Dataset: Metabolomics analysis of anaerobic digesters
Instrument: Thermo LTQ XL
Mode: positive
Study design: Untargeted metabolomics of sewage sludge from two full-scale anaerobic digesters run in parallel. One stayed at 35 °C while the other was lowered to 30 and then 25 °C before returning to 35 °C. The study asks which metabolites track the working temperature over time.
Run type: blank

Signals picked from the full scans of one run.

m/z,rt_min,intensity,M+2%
136.940,11.86,4.0e5,-
59.060,11.90,1.3e6,-
59.060,11.98,1.3e6,-
286.114,12.02,7.6e6,-
164.110,12.02,5.5e6,-
324.069,12.02,2.9e6,-
59.060,12.02,1.5e6,-
79.989,12.02,1.4e6,-
60.044,12.08,5.5e5,-
59.060,12.14,1.6e6,-
136.940,12.19,3.8e5,-
79.989,12.22,1.3e6,-
59.060,12.25,1.5e6,-
60.044,12.25,5.7e5,-
59.060,12.27,1.4e6,-
79.989,12.27,1.3e6,-
164.110,12.29,6.0e6,-
164.110,12.44,5.9e6,-
59.060,12.48,1.5e6,-
79.989,12.48,1.1e6,-
79.989,12.53,1.2e6,-
164.110,12.56,6.3e6,-
59.060,12.57,1.6e6,-
59.060,12.60,1.6e6,-
79.989,12.60,1.3e6,-
200.023,12.60,5.8e5,-
59.060,12.63,1.6e6,-
59.060,12.65,1.4e6,-
164.110,12.68,6.6e6,-
200.023,12.74,7.2e5,-
60.044,12.74,6.4e5,-
123.091,12.74,3.9e5,-
59.060,12.75,1.6e6,-
59.060,12.78,1.6e6,-
60.044,12.81,6.4e5,-
59.060,12.84,1.8e6,-
79.989,12.84,1.3e6,-
59.060,12.85,1.6e6,-
123.091,12.87,3.6e5,-
123.091,12.94,4.4e5,-
